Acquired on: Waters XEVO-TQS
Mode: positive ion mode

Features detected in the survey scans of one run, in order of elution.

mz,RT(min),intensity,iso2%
500.035,13.15,4.9e6,-
500.098,13.15,4.8e6,-
347.107,13.15,4.8e6,-
345.847,13.19,7.1e6,-
335.135,13.19,7.1e6,-
363.176,13.19,6.9e6,-
422.281,13.19,6.7e6,-
348.053,13.19,6.1e6,-
374.077,13.19,5.8e6,-
422.407,13.19,5.5e6,-
422.470,13.19,5.0e6,-
269.282,13.19,4.6e6,-
346.540,13.22,9.5e6,-
402.685,13.22,6.0e6,-
335.450,13.22,6.0e6,-
351.014,13.22,4.7e6,-
91.238,13.25,1.1e7,-
346.162,13.25,8.5e6,-
335.008,13.25,6.3e6,-
348.179,13.25,6.0e6,-
325.682,13.25,5.6e6,-
334.882,13.29,9.1e6,-
305.958,13.29,9.0e6,-
346.036,13.29,8.6e6,-
306.147,13.29,8.5e6,-
346.351,13.29,8.3e6,-
401.803,13.29,7.2e6,-
348.305,13.29,6.7e6,-
305.832,13.32,9.2e6,-
346.288,13.32,8.6e6,-
430.284,13.32,8.4e6,-
430.410,13.32,7.3e6,-
429.780,13.32,7.2e6,-
430.158,13.32,7.2e6,-
429.843,13.32,7.1e6,-
363.428,13.32,6.0e6,-
430.095,13.35,8.0e6,-
429.906,13.35,6.7e6,-
348.116,13.35,6.6e6,-
348.242,13.35,6.1e6,-
348.368,13.35,5.9e6,-
348.431,13.35,5.5e6,-
269.219,13.35,5.1e6,-
430.725,13.35,4.9e6,-
114.181,13.35,4.8e6,-
306.399,13.39,9.5e6,-
374.455,13.39,6.2e6,-
347.800,13.39,5.5e6,-
305.643,13.42,2.2e7,-
306.210,13.42,8.0e6,-
305.895,13.42,7.9e6,-
306.462,13.42,7.5e6,-
334.945,13.42,7.3e6,-
335.072,13.42,6.1e6,-
429.465,13.42,4.2e6,-
306.336,13.45,7.8e6,-
306.273,13.45,7.6e6,-
306.021,13.45,7.3e6,-
346.603,13.45,6.7e6,-
430.221,13.49,7.1e6,-
240.986,13.49,5.8e6,-
347.864,13.49,5.6e6,-
241.364,13.49,5.1e6,-
363.176,13.49,4.6e6,-
306.525,13.52,6.1e6,-
347.927,13.55,5.8e6,-
347.989,13.55,5.2e6,-
429.717,13.55,5.1e6,-
363.113,13.55,4.7e6,-
90.608,13.59,6.7e6,-
429.969,13.62,6.3e6,-
429.402,13.62,5.4e6,-
346.666,13.62,5.2e6,-
402.685,13.65,4.8e6,-
240.797,13.65,4.8e6,-
363.239,13.65,4.3e6,-
340.932,13.69,4.8e6,-
415.035,13.69,3.9e6,-
113.992,13.82,4.5e6,-
341.058,13.89,5.0e6,-
228.256,13.89,4.9e6,-
241.238,13.92,4.9e6,-
113.866,13.95,4.5e6,-
462.356,13.95,4.0e6,-
113.929,14.02,5.0e6,-
340.617,14.02,4.9e6,-
340.680,14.02,4.8e6,-
341.184,14.02,4.6e6,-
414.468,14.05,4.3e6,-
113.046,14.09,5.3e6,-
340.806,14.12,5.1e6,-
112.668,14.12,5.0e6,-
112.920,14.16,4.8e6,-
112.731,14.16,4.7e6,-
112.983,14.19,5.4e6,-
443.894,14.19,4.3e6,-
112.857,14.22,5.6e6,-
429.906,14.26,4.1e6,-
489.134,14.32,4.2e6,-
112.794,14.36,4.9e6,-
489.008,14.36,4.9e6,-
399.597,14.36,4.9e6,-
251.132,14.39,4.0e6,-
163.027,14.42,5.6e6,-
340.491,14.42,4.1e6,-
443.768,14.46,4.4e6,-
489.197,14.46,4.2e6,-
163.342,14.46,4.0e6,-
430.032,14.49,4.6e6,-
280.373,14.49,4.4e6,-
308.101,14.49,4.2e6,-
400.479,14.52,5.4e6,-
368.595,14.52,4.5e6,-
250.880,14.52,4.0e6,-
370.548,14.59,3.8e6,-
113.992,14.62,5.6e6,-
355.866,14.66,5.0e6,-
279.617,14.66,4.7e6,-
307.723,14.66,4.6e6,-
462.419,14.72,5.3e6,-
400.101,14.72,4.4e6,-
283.020,14.72,4.2e6,-
340.869,14.76,4.7e6,-
114.370,14.76,4.2e6,-
